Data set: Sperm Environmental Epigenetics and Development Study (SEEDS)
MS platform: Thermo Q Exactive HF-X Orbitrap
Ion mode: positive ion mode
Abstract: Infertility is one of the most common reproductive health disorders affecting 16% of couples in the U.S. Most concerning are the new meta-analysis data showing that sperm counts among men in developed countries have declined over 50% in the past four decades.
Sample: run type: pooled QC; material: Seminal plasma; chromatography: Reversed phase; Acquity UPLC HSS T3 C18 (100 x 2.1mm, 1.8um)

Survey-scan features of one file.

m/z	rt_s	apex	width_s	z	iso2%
113.035	62	2.5e7	4	-	-
203.103	62	1.7e7	11	1	-
147.029	62	9.8e6	5	-	-
400.133	62	7.7e6	6	-	-
231.098	62	6.6e6	6	-	-
354.663	62	4.4e6	7	-	-
140.071	62	3.4e6	6	-	-
228.087	62	3.1e6	5	-	-
90.948	62	3.0e6	12	-	-
104.963	62	3.0e6	11	-	-
259.093	62	2.8e6	7	-	-
259.043	62	2.3e6	6	-	-
408.144	62	2.3e6	6	-	-
96.044	62	2.1e6	9	-	-
135.121	62	2.1e6	4	-	-
219.050	62	1.8e6	9	-	-
112.076	62	1.4e6	8	-	-
244.118	62	1.4e6	5	-	-
85.089	62	1.2e6	22	-	-
122.974	62	1.2e6	9	-	-
237.079	62	9.7e5	38	-	-
190.964	64	2.4e7	3	-	-
174.992	64	1.6e7	3	-	-
98.984	64	1.6e7	7	-	-
348.070	64	1.5e7	3	-	-
112.051	64	1.0e7	3	-	-
102.115	64	3.4e6	22	-	-
124.076	64	2.5e6	5	-	-
133.050	64	2.3e6	5	-	-
185.092	64	1.8e6	8	-	-
244.129	64	1.5e6	7	-	-
373.172	64	2.4e7	5	1	-
368.167	64	1.4e7	3	-	-
113.021	64	1.3e7	6	-	-
596.620	64	1.3e7	4	3	-
448.468	64	1.1e7	4	-	-
145.134	64	9.9e6	5	-	-
217.082	64	9.5e6	5	1	-
193.002	64	7.4e6	5	-	-
203.223	64	6.1e6	6	-	-
265.023	64	4.5e6	5	-	-
119.018	64	3.2e6	5	-	-
176.056	64	2.1e6	5	-	-
167.057	64	2.1e6	6	-	-
221.982	64	1.9e6	5	-	-
351.159	64	1.7e6	3	-	-
205.987	64	1.6e6	6	-	-
207.967	64	1.5e6	5	-	-
280.996	64	1.5e6	5	-	-
112.039	64	1.4e6	6	-	-
167.030	64	1.2e6	7	-	-
176.985	64	1.2e6	6	-	-
239.065	64	1.1e6	7	-	-
151.062	66	2.0e7	4	-	-
152.054	66	1.7e7	5	-	-
104.053	66	1.6e7	4	-	-
151.059	66	3.0e6	6	-	-
142.086	66	2.8e6	5	-	-
262.140	66	2.6e6	5	-	-
185.067	66	2.1e6	7	-	-
321.145	66	1.9e6	4	-	-
99.044	66	1.9e6	16	-	-
301.130	66	1.1e6	4	-	-
108.958	66	1.0e6	20	-	-
150.054	66	9.6e5	5	-	-
147.029	67	2.3e7	4	-	-
131.034	67	1.3e7	3	-	-
247.140	67	1.3e7	3	-	-
335.977	67	4.9e6	4	-	-
373.183	67	4.1e6	7	-	-
220.118	67	2.1e6	5	-	-
215.139	67	1.7e6	6	-	-
217.019	67	1.4e6	5	-	-
430.193	67	1.3e6	4	-	-
184.097	67	1.2e6	6	-	-
208.061	68	9.5e6	6	1	-
400.846	68	7.7e6	3	3	-
296.650	68	6.1e6	3	-	-
102.128	68	1.8e6	9	-	-
143.034	69	2.2e7	8	1	-
217.020	69	1.9e7	8	-	-
393.983	69	1.6e7	9	1	-
280.139	69	1.6e7	7	1	-
199.083	69	1.6e7	5	1	-
230.990	69	1.4e7	9	1	-
262.128	69	1.4e7	4	-	-
181.072	69	1.2e7	5	1	-
465.183	69	1.1e7	6	-	-
189.039	69	1.1e7	9	1	-
125.023	69	1.0e7	9	-	-
406.146	69	7.8e6	5	1	-
253.067	69	7.6e6	8	-	-
291.011	69	7.1e6	9	-	-
250.128	69	6.5e6	5	-	-
101.023	69	6.1e6	9	-	-
207.050	69	5.5e6	8	-	-
105.018	69	5.5e6	8	-	-
119.034	69	5.2e6	9	-	-
352.063	69	4.6e6	5	-	-
115.003	69	3.9e6	8	-	-
232.118	69	3.7e6	5	-	-
439.984	69	3.0e6	10	-	-
293.098	69	2.7e6	8	-	-
153.018	69	2.7e6	3	-	-
310.018	69	2.6e6	3	-	-
310.113	69	2.4e6	8	-	-
189.005	69	2.4e6	11	-	-
435.977	69	2.3e6	8	-	-
75.044	69	2.2e6	10	-	-
250.038	69	2.1e6	3	-	-
180.000	69	1.8e6	9	-	-
268.066	69	1.8e6	8	-	-
359.120	69	1.7e6	4	-	-
407.031	69	1.7e6	9	-	-
296.124	69	1.7e6	3	-	-
427.017	69	1.3e6	7	-	-
385.061	69	1.3e6	7	-	-
216.123	69	1.1e6	5	-	-
391.988	69	1.0e6	7	-	-
528.123	69	1.0e6	5	-	-
442.977	69	8.4e5	8	-	-
170.033	70	1.7e7	5	-	-
124.039	70	1.4e7	5	-	-
247.129	70	7.6e6	5	-	-
360.664	70	6.1e6	3	-	-
361.919	70	5.9e6	4	-	-
423.008	70	5.9e6	11	-	-
126.055	70	3.9e6	31	-	-
148.043	70	3.8e6	5	-	-
362.170	70	3.2e6	4	-	-
480.884	70	2.8e6	5	-	-
163.060	70	1.3e6	29	-	-
384.988	70	8.3e5	9	-	-
282.082	70	8.3e5	8	-	-
472.695	71	2.2e7	5	-	-
315.466	71	7.6e6	6	3	-
129.015	71	3.2e6	7	-	-
333.177	71	3.0e6	5	-	-
615.036	71	2.9e6	10	1	-
222.061	71	1.1e6	7	-	-
187.102	71	1.0e6	8	-	-
215.011	73	8.4e6	8	-	-
129.016	73	5.6e6	9	-	-
129.015	73	4.9e6	8	-	-
129.022	73	4.2e6	9	-	-
199.043	73	1.6e6	8	-	-
113.012	73	1.1e6	7	-	-
129.025	73	8.3e5	6	-	-
438.981	74	2.1e7	10	-	-
215.022	74	9.6e6	9	-	-
241.082	74	6.9e6	7	-	-
212.509	74	5.3e6	11	2	-
123.055	74	4.9e6	5	-	-
428.978	74	4.5e6	10	1	-
215.008	74	4.3e6	8	-	-
372.685	74	3.9e6	4	-	-
211.064	74	3.9e6	10	-	-
404.035	74	3.5e6	6	-	-
440.980	74	2.1e6	9	-	-
215.007	74	1.9e6	9	-	-
129.013	74	1.7e6	7	-	-
215.028	74	1.6e6	7	-	-
152.071	74	1.5e6	6	-	-
218.024	74	1.4e6	8	-	-
436.986	74	1.4e6	9	-	-
433.978	74	1.4e6	9	-	-
215.038	74	1.3e6	8	-	-
232.988	74	1.2e6	8	-	-
190.071	74	1.2e6	10	-	-
129.024	74	1.2e6	5	-	-
188.105	74	1.1e6	12	-	-
77.004	74	1.1e6	8	-	-
299.117	74	1.0e6	8	-	-
223.071	74	9.0e5	4	-	-
199.113	75	2.4e7	3	-	-
391.183	75	1.1e7	4	-	-
124.059	75	5.7e6	3	-	-
409.019	75	5.1e6	11	1	-
106.050	75	4.0e6	28	-	-
305.967	75	8.5e5	13	-	-
394.645	76	9.7e6	6	2	-
280.090	76	6.6e6	6	-	-
172.097	76	6.2e6	5	-	-
245.077	76	6.1e6	7	-	-
203.103	76	1.7e6	6	-	-
236.998	76	1.7e6	7	-	-
291.082	76	1.6e6	6	-	-
313.064	76	1.2e6	7	-	-
223.064	77	2.1e7	95	-	-
159.028	77	1.7e7	4	-	-
292.959	77	6.0e6	6	-	-
357.820	77	5.4e6	5	-	-
276.987	77	4.9e6	6	-	-
319.140	77	4.6e6	5	-	-
302.098	77	4.2e6	9	1	-
401.178	77	3.4e6	6	-	-
144.102	77	2.9e6	5	-	-
323.146	77	1.9e6	6	-	-
246.134	77	1.8e6	5	-	-
248.992	77	1.3e6	5	-	-
269.113	78	1.6e7	5	-	-
136.076	78	5.5e6	5	-	-
291.951	78	2.8e6	6	-	-
113.023	78	1.7e6	6	-	-
134.005	78	1.3e6	6	-	-
190.964	78	1.1e6	8	-	-
330.669	80	2.5e7	5	-	-
154.086	80	2.9e6	7	-	-
251.124	81	7.6e6	5	-	-
458.018	81	9.3e5	6	-	-
191.590	81	8.8e5	9	-	-
322.077	81	8.5e5	7	-	-
111.011	82	2.7e7	6	-	-
96.995	82	2.1e7	6	-	-
261.061	82	2.1e7	4	-	-
338.088	82	1.7e7	4	2	-
178.058	82	1.6e7	6	1	-
149.027	82	1.2e7	6	-	-
160.051	82	1.1e7	6	-	-
337.165	82	9.4e6	5	3	-
160.047	82	8.9e6	6	-	-
223.047	82	8.7e6	5	-	-
336.097	82	8.0e6	4	-	-
131.016	82	7.5e6	6	-	-
191.074	82	6.8e6	6	-	-
174.973	82	6.4e6	4	-	-
161.044	82	6.2e6	6	-	-
351.074	82	6.0e6	6	1	-
136.011	82	5.9e6	6	-	-
251.035	82	5.6e6	6	-	-
461.060	82	5.5e6	5	-	-
501.242	82	5.1e6	3	-	-
188.988	82	4.7e6	4	-	-
147.047	82	4.6e6	6	-	-
123.011	82	4.6e6	6	-	-
117.000	82	4.4e6	6	-	-
442.041	82	3.2e6	5	-	-
451.539	82	3.0e6	5	-	-
130.047	82	2.9e6	9	-	-
478.062	82	2.9e6	5	-	-
233.051	82	2.9e6	4	-	-
237.025	82	2.8e6	6	-	-
95.016	82	2.8e6	6	-	-
443.053	82	2.7e6	7	-	-
133.032	82	2.7e6	6	-	-
126.017	82	2.6e6	7	-	-
125.027	82	2.5e6	5	-	-
433.046	82	2.3e6	5	-	-
288.090	82	2.2e6	4	-	-
78.985	82	2.1e6	5	-	-
479.071	82	2.1e6	5	-	-
307.100	82	2.0e6	4	-	-
459.026	82	1.9e6	7	-	-
230.106	82	1.9e6	5	-	-
275.035	82	1.8e6	6	-	-
139.112	82	1.6e6	51	-	-
231.033	82	1.4e6	5	-	-
124.990	82	1.4e6	5	-	-
237.090	82	1.4e6	5	-	-
257.024	82	1.2e6	5	-	-
414.028	82	1.1e6	6	-	-
199.009	82	1.1e6	8	-	-
427.076	82	1.1e6	5	-	-
322.502	82	1.1e6	5	-	-
105.001	82	1.1e6	7	-	-
81.000	82	1.1e6	5	-	-
289.022	82	1.0e6	5	-	-
153.021	82	1.0e6	5	-	-
119.016	82	9.2e5	5	-	-
130.040	82	8.3e5	5	-	-
113.008	82	8.2e5	5	-	-
346.125	83	9.2e6	4	-	-
266.998	83	9.0e6	7	-	-
139.050	83	8.6e6	5	-	-
297.031	83	5.5e6	7	-	-
232.554	83	4.5e6	5	-	-
203.223	83	4.3e6	6	-	-
246.145	83	3.9e6	4	-	-
447.133	83	3.5e6	5	-	-
251.026	83	2.8e6	7	-	-
249.076	83	2.4e6	5	-	-
639.248	83	2.3e6	6	-	-
429.122	83	2.2e6	5	-	-
313.004	83	1.9e6	6	-	-
81.070	83	1.9e6	73	-	-
192.102	83	1.9e6	5	-	-
225.043	83	1.8e6	60	-	-
311.996	83	1.7e6	6	-	-
130.047	83	1.6e6	7	-	-
373.135	83	1.5e6	10	-	-
265.990	83	1.3e6	7	-	-
217.050	83	1.1e6	8	-	-
159.051	83	9.9e5	5	-	-
115.050	85	2.1e6	5	-	-
615.285	85	1.9e6	8	-	-
396.041	85	1.6e6	6	-	-
140.068	85	1.6e6	6	-	-
222.030	85	1.5e6	7	-	-
403.537	85	1.2e6	4	-	-
160.133	85	9.0e5	9	-	-
139.003	86	1.9e7	4	-	-
259.093	86	8.2e6	11	-	-
229.975	86	7.2e6	5	-	-
96.045	86	7.0e6	7	-	-
129.053	86	5.1e6	5	1	30
214.002	86	2.2e6	4	-	-
232.013	86	2.2e6	7	1	-
281.074	86	1.5e6	6	-	-
149.023	86	1.3e6	243	-	-
129.055	86	1.0e6	27	-	-
118.123	87	1.3e7	20	-	-
175.024	87	1.3e7	5	-	-
202.180	87	9.9e6	4	-	-
150.969	87	9.2e6	8	-	-
140.006	87	6.5e6	4	-	-
227.103	87	3.7e6	13	1	-
245.113	87	3.1e6	16	-	-
171.029	87	2.8e6	4	-	-
274.092	87	2.4e6	13	-	-
314.085	87	2.3e6	5	-	-
203.053	87	2.0e6	9	-	-
202.964	87	1.9e6	6	-	-
164.107	87	1.7e6	14	-	-
213.025	87	1.6e6	5	-	-
258.976	87	1.4e6	6	-	-
425.042	87	1.3e6	5	-	-
215.139	87	1.2e6	9	-	-
161.012	87	9.9e5	5	-	-
229.155	88	6.3e6	40	1	-
154.048	88	3.3e6	4	-	-
90.948	88	3.3e6	10	-	-
162.076	88	3.2e6	6	-	-
134.997	88	3.0e6	12	-	-
132.066	88	2.8e6	5	-	-
184.058	88	1.7e6	5	-	-
116.107	88	1.2e6	6	-	-
120.981	89	9.1e6	10	-	-
186.110	89	9.0e6	5	-	-
136.953	89	8.3e6	10	-	-
163.977	89	7.1e6	10	-	-
118.943	89	5.8e6	11	-	-
86.096	89	3.4e6	8	-	-
224.063	89	3.4e6	165	-	-
294.116	89	3.0e6	4	-	-
164.985	89	2.9e6	13	-	-
225.060	89	2.0e6	58	-	-
298.082	89	1.4e6	61	-	-
199.108	89	1.2e6	9	-	-
178.964	89	1.1e6	18	-	-
299.079	89	1.0e6	73	-	-
130.982	89	8.9e5	10	-	-
128.046	91	2.1e7	5	-	-
110.035	91	2.0e7	5	-	-
102.970	91	1.4e7	11	-	-
91.054	91	1.2e7	5	-	-
132.958	91	9.0e6	11	-	-
297.082	91	6.4e6	136	-	-
149.961	91	5.8e6	10	-	-
147.044	91	4.9e6	5	-	-
119.048	91	4.7e6	7	-	-
159.013	91	3.5e6	11	-	-
299.062	91	2.5e6	124	-	-
148.976	91	2.3e6	11	-	-
445.197	91	2.2e6	5	-	-
182.117	91	2.0e6	19	-	-
142.061	91	2.0e6	4	-	-
224.067	91	1.7e6	57	-	-
130.965	91	1.4e6	16	-	-
191.972	91	1.4e6	10	-	-
135.946	91	1.0e6	11	-	-
187.008	91	9.9e5	10	-	-
123.946	91	9.3e5	7	-	-
105.003	91	8.1e5	7	-	-
190.071	92	7.2e6	6	-	-
356.419	93	1.8e7	5	-	-
474.556	93	1.6e7	5	-	-
660.824	93	1.2e7	3	2	-
180.102	93	1.0e7	5	-	-
123.042	93	5.3e6	7	-	-
107.049	94	2.5e7	5	1	-
109.065	94	1.9e7	6	-	-
200.128	94	7.4e6	3	-	-
181.074	94	6.3e6	4	-	-
94.041	94	5.3e6	4	-	-
135.068	94	4.0e6	7	-	-
417.074	94	3.8e6	4	-	-
117.057	94	3.7e6	6	-	-
108.081	94	3.6e6	6	-	-
164.071	94	2.7e6	8	-	-
115.050	94	2.6e6	6	-	-
138.091	94	2.1e6	3	-	-
202.119	94	1.2e6	11	-	-
94.065	94	9.8e5	15	-	-
729.328	95	1.2e7	6	1	-
361.139	95	5.8e6	4	-	-
401.102	95	3.9e6	4	-	-
246.145	95	3.6e6	7	-	-
371.145	95	3.4e6	4	-	-
384.141	95	3.2e6	10	-	-
93.070	95	3.0e6	4	-	-
